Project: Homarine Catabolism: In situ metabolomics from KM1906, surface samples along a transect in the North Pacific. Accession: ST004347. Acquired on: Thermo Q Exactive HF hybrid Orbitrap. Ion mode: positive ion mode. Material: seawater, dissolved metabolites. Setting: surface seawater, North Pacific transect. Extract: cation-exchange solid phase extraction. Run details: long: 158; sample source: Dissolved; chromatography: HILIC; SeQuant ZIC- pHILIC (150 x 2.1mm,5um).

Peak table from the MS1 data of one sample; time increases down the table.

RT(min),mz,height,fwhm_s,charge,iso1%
7.14,78.956,1.5e4,5,-,-
7.14,124.112,1.5e4,5,-,-
7.16,316.189,2.9e4,17,-,-
7.16,234.918,2.8e4,13,-,-
7.16,151.097,2.6e4,41,-,-
7.16,183.161,2.6e4,30,-,-
7.16,200.968,2.0e4,73,-,-
7.16,111.081,1.8e4,21,-,-
7.16,123.092,1.7e4,6,-,-
7.16,319.055,1.6e4,6,-,-
7.17,260.151,3.9e4,32,-,-
7.17,234.186,3.5e4,77,-,-
7.17,314.147,2.9e4,31,-,-
7.17,122.072,1.9e4,24,-,-
7.17,71.069,1.8e4,14,-,-
7.17,127.076,1.7e4,13,-,-
7.19,225.135,2.7e4,6,-,-
7.19,142.004,2.7e4,11,-,-
7.19,259.170,2.1e4,10,-,-
7.19,126.092,2.0e4,7,-,-
7.19,396.396,1.5e4,11,-,-
7.20,170.118,1.9e4,53,-,-
7.20,109.065,1.8e4,6,-,-
7.20,117.139,1.7e4,26,-,-
7.22,159.031,2.7e4,27,-,-
7.22,120.056,2.6e4,21,-,-
7.22,399.892,2.2e4,20,-,-
7.23,256.166,3.3e4,89,-,-
7.23,401.887,2.6e4,7,-,-
7.23,198.149,1.9e4,42,-,-
7.25,152.071,4.4e4,28,-,-
7.25,302.306,2.1e4,7,-,-
7.25,98.091,2.0e4,5,-,-
7.25,142.086,1.9e4,31,-,-
7.26,148.097,3.8e4,18,-,-
7.26,178.986,3.5e4,198,-,-
7.26,211.108,2.9e4,97,-,-
7.26,113.071,2.6e4,13,-,-
7.26,158.081,2.5e4,36,-,-
7.26,178.123,2.5e4,19,-,-
7.28,193.095,4.8e4,14,-,-
7.28,382.877,3.7e4,11,-,-
7.28,208.935,3.3e4,15,-,-
7.28,256.059,2.8e4,18,-,-
7.28,181.140,2.7e4,13,-,-
7.28,469.939,2.2e4,12,-,-
7.28,343.155,2.1e4,20,-,-
7.29,220.134,6.3e4,420,-,-
7.29,212.212,3.0e4,29,-,-
7.29,80.949,2.1e4,10,-,-
7.31,206.140,4.3e4,97,-,-
7.31,147.081,2.7e4,12,-,-
7.31,140.107,2.3e4,26,-,-
7.31,552.872,2.1e4,15,-,-
7.32,227.295,4.7e4,27,-,-
7.32,355.369,3.6e4,41,-,-
7.32,213.094,2.7e4,36,-,-
7.32,338.870,2.3e4,6,-,-
7.34,240.919,3.2e4,18,-,-
7.34,680.482,3.0e4,8,-,-
7.34,126.066,2.6e4,16,-,-
7.34,157.170,2.6e4,10,-,-
7.34,288.290,2.3e4,17,-,-
7.35,136.994,5.1e4,15,-,-
7.35,60.058,3.7e4,31,-,-
7.35,150.965,3.0e4,22,-,-
7.35,164.067,2.5e4,6,-,-
7.37,108.081,3.2e4,13,-,-
7.37,186.149,2.2e4,39,-,-
7.38,88.051,4.4e4,16,-,-
7.38,186.953,3.9e4,63,-,-
7.38,123.117,3.4e4,29,-,-
7.38,181.646,3.3e4,24,-,-
7.38,536.166,3.1e4,15,-,-
7.38,138.055,2.8e4,14,-,-
7.38,109.076,2.6e4,8,-,-
7.40,354.099,3.6e4,133,-,-
7.40,216.067,2.9e4,137,-,-
7.40,151.050,2.7e4,17,-,-
7.41,115.948,5.1e4,11,-,-
7.41,175.072,2.1e4,4,-,-
7.43,357.099,3.1e4,15,-,-
7.43,213.160,2.7e4,20,-,-
7.44,163.001,3.5e4,25,-,-
7.44,90.917,2.1e4,6,-,-
7.46,180.381,4.1e4,23,-,-
7.46,117.754,2.9e4,16,-,-
7.46,115.076,1.9e4,23,-,-
7.46,378.863,1.9e4,9,-,-
7.47,239.065,2.6e4,25,-,-
7.49,414.951,5.8e4,17,-,-
7.49,178.123,2.5e4,31,-,-
7.50,142.080,4.5e4,10,-,-
7.50,138.066,3.2e4,31,-,-
7.50,106.053,2.6e4,41,-,-
7.50,71.050,2.1e4,22,-,-
7.52,430.058,5.4e4,21,-,-
7.52,141.066,5.0e4,27,-,-
7.52,123.103,4.7e4,18,-,-
7.52,108.081,3.1e4,38,-,-
7.52,140.144,2.2e4,33,-,-
7.54,240.952,3.9e4,21,-,-
7.54,66.035,3.0e4,12,-,-
7.54,170.154,2.4e4,16,-,-
7.54,216.160,2.1e4,5,-,-
7.55,118.420,2.7e4,5,-,-
7.55,574.887,2.7e4,19,-,-
7.55,99.092,2.5e4,6,-,-
7.55,313.176,2.1e4,12,-,-
7.55,145.097,1.9e4,5,-,-
7.57,369.135,3.0e4,25,-,-
7.57,142.080,3.0e4,11,-,-
7.57,147.081,2.6e4,20,-,-
7.57,164.092,2.1e4,10,-,-
7.57,116.053,1.9e4,11,-,-
7.57,157.170,1.7e4,20,-,-
7.58,176.140,6.5e4,22,-,-
7.58,120.056,5.8e4,9,-,-
7.58,260.151,4.2e4,32,-,-
7.58,60.058,3.4e4,34,-,-
7.58,242.046,3.1e4,17,-,-
7.58,127.087,3.0e4,43,-,-
7.58,358.202,3.0e4,34,-,-
7.58,158.081,2.6e4,34,-,-
7.58,285.201,2.5e4,54,-,-
7.58,122.060,2.3e4,13,-,-
7.58,105.070,2.2e4,7,-,-
7.58,149.117,1.8e4,53,-,-
7.58,198.149,1.8e4,69,-,-
7.60,96.045,7.5e4,22,-,-
7.60,144.077,6.5e4,25,-,-
7.60,85.052,5.5e4,5,-,-
7.60,107.061,4.8e4,6,-,-
7.60,69.045,4.4e4,17,-,-
7.60,86.097,4.4e4,19,-,-
7.60,84.056,4.0e4,5,-,-
7.60,123.056,3.9e4,14,-,-
7.60,97.051,3.8e4,10,-,-
7.60,133.072,3.2e4,21,-,-
7.60,136.062,2.6e4,9,-,-
7.60,126.104,2.4e4,15,-,-
7.60,122.072,2.4e4,46,-,-
7.60,155.118,2.0e4,58,-,-
7.60,708.513,2.0e4,55,-,-
7.60,135.067,1.7e4,9,-,-
7.60,89.060,1.6e4,9,-,-
7.61,166.059,4.0e4,26,-,-
7.61,392.935,2.8e4,21,-,-
7.61,126.066,2.6e4,29,-,-
7.61,196.081,2.3e4,13,-,-
7.61,193.134,2.2e4,51,-,-
7.61,70.041,2.1e4,17,-,-
7.61,158.097,1.9e4,18,-,-
7.61,141.984,1.8e4,22,-,-
7.61,117.139,1.8e4,32,-,-
7.61,202.144,1.7e4,13,-,-
7.63,128.071,7.3e4,10,-,-
7.63,77.039,3.1e4,68,-,-
7.63,108.045,2.6e4,6,-,-
7.63,144.081,2.5e4,10,-,-
7.63,230.175,2.1e4,24,-,-
7.63,110.061,1.9e4,152,-,-
7.63,198.128,1.7e4,5,-,-
7.63,261.144,1.7e4,16,-,-
7.63,121.051,1.6e4,7,-,-
7.64,227.292,2.7e4,31,-,-
7.64,332.186,2.6e4,37,-,-
7.64,125.083,2.5e4,17,-,-
7.64,154.086,2.4e4,15,-,-
7.64,73.066,1.9e4,54,-,-
7.64,174.113,1.9e4,11,-,-
7.64,155.154,1.9e4,25,-,-
7.64,212.165,1.7e4,28,-,-
7.66,354.052,6.5e4,205,-,-
7.66,136.022,6.1e4,35,-,-
7.66,258.963,2.8e4,22,-,-
7.66,251.223,2.4e4,49,-,-
7.66,164.971,2.0e4,9,-,-
7.66,136.076,1.7e4,37,-,-
7.66,243.207,1.7e4,8,-,-
7.66,142.086,1.6e4,13,-,-
7.66,208.170,1.5e4,10,-,-
7.66,113.035,1.4e4,18,-,-
7.66,105.069,1.4e4,17,-,-
7.66,234.134,1.4e4,5,-,-
7.67,155.054,5.0e4,23,-,-
7.67,195.088,3.3e4,55,-,-
7.67,199.085,3.1e4,22,-,-
7.67,128.107,2.6e4,13,-,-
7.67,98.091,2.3e4,41,-,-
7.67,158.118,2.1e4,104,-,-
7.67,180.102,1.9e4,22,-,-
7.69,148.112,3.4e4,47,-,-
7.69,156.150,2.4e4,9,-,-
7.69,230.065,1.8e4,24,-,-
7.69,131.163,1.7e4,16,-,-
7.70,208.128,3.4e4,103,-,-
7.70,262.144,2.0e4,37,-,-
7.70,199.049,1.7e4,9,-,-
7.70,186.149,1.4e4,5,-,-
7.72,78.956,1.9e4,38,-,-
7.72,111.081,1.6e4,22,-,-
7.73,100.051,4.7e4,21,-,-
7.73,191.139,2.6e4,17,-,-
7.73,318.028,2.2e4,44,-,-
7.73,226.108,1.9e4,21,-,-
7.73,142.061,1.6e4,11,-,-
7.73,115.087,1.6e4,14,-,-
7.75,447.348,2.0e4,4,-,-
7.75,227.201,1.8e4,23,-,-
7.75,186.197,1.8e4,19,-,-
7.75,228.123,1.5e4,7,-,-
7.75,145.097,1.5e4,26,-,-
7.76,329.280,3.8e4,119,-,-
7.76,151.097,2.2e4,32,-,-
7.76,166.975,1.9e4,37,-,-
7.76,141.038,1.8e4,14,-,-
7.76,183.102,1.8e4,7,-,-
7.78,127.051,7.2e4,21,-,-
7.78,111.044,5.4e4,21,-,-
7.78,138.137,2.9e4,24,-,-
7.78,218.212,1.4e4,12,-,-
7.80,156.150,1.7e4,62,-,-
7.81,141.034,3.1e4,21,-,-
7.81,286.118,1.8e4,52,-,-
7.81,185.117,1.6e4,11,-,-
7.81,304.176,1.4e4,16,-,-
7.83,130.065,1.6e4,8,-,-
7.83,113.060,1.6e4,36,-,-
7.84,115.047,2.6e4,21,-,-
7.84,243.055,2.0e4,36,-,-
7.84,89.060,1.6e4,43,-,-
7.86,135.056,3.2e4,21,-,-
7.86,186.149,1.9e4,14,-,-
7.86,122.060,1.7e4,4,-,-
7.86,128.144,1.7e4,39,-,-
7.86,229.199,1.5e4,10,-,-
7.87,273.077,1.6e4,14,-,-
7.87,227.212,1.4e4,11,-,-
7.89,112.040,4.4e4,23,-,-
7.89,93.138,2.8e4,24,-,-
7.89,230.098,2.4e4,19,-,-
7.89,116.053,1.7e4,9,-,-
7.89,222.950,1.6e4,12,-,-
7.89,352.909,1.5e4,17,-,-
7.89,425.267,1.5e4,16,-,-
7.89,170.118,1.4e4,8,-,-
7.90,416.848,2.6e4,25,-,-
7.90,295.058,2.3e4,20,-,-
7.90,279.903,2.2e4,40,-,-
7.90,243.207,1.7e4,17,-,-
7.90,226.211,1.4e4,7,-,-
7.92,209.013,1.8e4,46,-,-
7.92,357.881,1.6e4,13,-,-
7.92,165.139,1.4e4,30,-,-
7.94,107.967,3.5e4,44,-,-
7.94,116.127,2.2e4,94,-,-
7.94,126.075,1.4e4,9,-,-
7.94,278.203,1.4e4,19,-,-
7.95,436.343,3.1e4,37,-,-
7.95,109.040,3.0e4,19,-,-
7.95,536.166,2.4e4,28,-,-
7.95,138.092,1.8e4,6,-,-
7.95,99.092,1.8e4,70,-,-
7.95,102.067,1.7e4,38,-,-
7.95,125.096,1.6e4,22,-,-
7.95,286.213,1.5e4,17,-,-
7.97,445.166,2.6e4,33,-,-
7.97,157.170,1.9e4,36,-,-
7.98,142.086,1.4e4,16,-,-
8.00,316.189,3.3e4,48,-,-
8.00,234.134,1.8e4,22,-,-
8.00,139.076,1.8e4,21,-,-
8.00,479.865,1.4e4,25,-,-
8.02,198.128,1.8e4,81,-,-
8.02,192.093,1.8e4,16,-,-
8.02,324.217,1.5e4,33,-,-
8.05,395.920,2.1e4,40,-,-
8.05,174.113,2.1e4,26,-,-
8.05,422.870,1.6e4,17,-,-
8.05,86.036,1.5e4,13,-,-
8.06,139.059,4.7e4,18,-,-
8.06,300.885,3.8e4,26,-,-
8.06,148.039,2.4e4,61,-,-
8.06,340.349,2.0e4,47,-,-
8.06,334.311,1.8e4,6,-,-
8.06,319.055,1.7e4,31,-,-
8.06,222.950,1.7e4,22,-,-
8.06,137.984,1.7e4,35,-,-
8.08,256.059,2.9e4,27,-,-
8.08,342.108,1.8e4,55,-,-
8.08,159.077,1.6e4,17,-,-
8.08,96.033,1.6e4,8,-,-
8.08,164.971,1.6e4,18,-,-
8.08,152.128,1.6e4,35,-,-
8.09,335.978,4.8e4,41,-,-
8.09,153.027,2.3e4,16,-,-
8.09,473.898,1.6e4,44,-,-
8.11,163.050,5.8e4,19,-,-
8.11,161.093,1.7e4,26,-,-
8.11,210.930,1.6e4,26,-,-
8.11,280.900,1.6e4,24,-,-
8.11,158.097,1.6e4,15,-,-
8.11,116.053,1.6e4,35,-,-
8.11,137.108,1.5e4,7,-,-
8.11,115.087,1.4e4,14,-,-
8.13,131.045,3.1e4,20,-,-
8.13,438.830,1.7e4,25,-,-
8.13,176.103,1.7e4,19,-,-
8.13,430.025,1.6e4,20,-,-
8.13,227.201,1.6e4,17,-,-
8.13,209.154,1.5e4,23,-,-
8.14,304.900,1.4e4,5,-,-
8.16,142.080,3.1e4,14,-,-
8.16,196.976,1.4e4,15,-,-
8.16,106.066,1.4e4,9,-,-
8.17,213.094,1.9e4,35,-,-
8.17,246.099,1.5e4,38,-,-
8.19,402.885,2.4e4,20,-,-
8.19,352.910,1.7e4,7,-,-
8.19,284.295,1.5e4,24,-,-
8.19,185.117,1.5e4,16,-,-
8.20,111.081,1.5e4,17,-,-
8.20,72.045,1.4e4,14,-,-
8.22,131.163,1.7e4,46,-,-
8.23,143.082,5.4e4,20,-,-
8.23,185.092,1.6e4,13,-,-
8.25,218.212,1.6e4,23,-,-
8.27,191.111,6.0e4,155,-,-
8.27,141.091,2.2e4,45,-,-
8.27,343.154,2.0e4,37,-,-
8.27,117.066,2.0e4,28,-,-
8.27,144.077,1.5e4,7,-,-
8.28,97.017,4.9e4,39,-,-
8.28,191.053,1.6e4,20,-,-
8.28,170.118,1.5e4,26,-,-
8.30,335.986,5.0e4,19,-,-
8.30,142.869,1.9e4,17,-,-
8.33,167.922,3.5e4,20,-,-
8.33,98.061,2.0e4,46,-,-
8.33,147.973,1.9e4,17,-,-
8.33,246.243,1.7e4,7,-,-
8.33,289.249,1.5e4,45,-,-
8.33,125.096,1.5e4,15,-,-
8.34,111.056,5.0e4,28,-,-
8.34,165.924,3.5e4,20,-,-
8.34,222.113,2.4e4,35,-,-
8.34,439.891,2.1e4,12,-,-
8.34,422.845,1.6e4,19,-,-
8.36,227.294,1.8e4,7,-,-
8.36,207.049,1.7e4,20,-,-
8.36,140.871,1.6e4,19,-,-
8.37,208.935,3.9e4,195,-,-
8.37,420.847,1.8e4,15,-,-
8.37,322.843,1.6e4,15,-,-
8.37,186.197,1.6e4,63,-,-
8.37,366.373,1.5e4,42,-,-
8.37,95.019,1.5e4,10,-,-
8.37,143.107,1.4e4,18,-,-
8.37,320.845,1.4e4,15,-,-
8.39,337.983,4.8e4,22,-,-
8.39,112.040,3.3e4,19,-,-
8.39,149.971,1.9e4,18,-,-
8.39,134.081,1.9e4,24,-,-
8.39,129.103,1.6e4,45,-,-
8.41,189.123,1.7e4,10,-,-
8.41,371.327,1.7e4,20,-,-
8.41,68.050,1.5e4,39,-,-
8.41,252.144,1.4e4,4,-,-
8.42,156.058,6.5e4,20,-,-
8.42,166.050,4.5e4,95,-,-
8.42,154.058,2.6e4,26,-,-
8.42,122.060,1.5e4,18,-,-
8.44,152.057,5.7e4,21,-,-
8.44,140.082,1.8e4,38,-,-
8.45,200.112,6.7e4,19,-,-
8.47,680.481,2.1e4,10,-,-
8.47,141.984,1.7e4,35,-,-
8.47,165.139,1.6e4,30,-,-
8.47,154.086,1.6e4,11,-,-
8.47,479.865,1.6e4,9,-,-
8.47,183.102,1.5e4,30,-,-
8.48,182.048,2.5e4,53,-,-
8.48,114.055,2.3e4,19,-,-
8.48,556.843,2.1e4,51,-,-
8.48,193.010,2.1e4,22,-,-
8.48,318.939,2.1e4,23,-,-
8.48,137.082,2.1e4,12,-,-
8.48,156.051,1.9e4,18,-,-
8.48,138.028,1.8e4,14,-,-
8.48,127.112,1.5e4,31,-,-
8.48,227.201,1.5e4,31,-,-
8.48,198.113,1.5e4,6,-,-
8.50,107.050,2.1e4,43,-,-
8.53,146.118,2.8e4,20,-,-
8.53,144.063,2.5e4,6,-,-
8.53,143.107,1.8e4,16,-,-
8.53,213.094,1.6e4,20,-,-
8.53,334.311,1.5e4,11,-,-
8.53,189.149,1.5e4,6,-,-
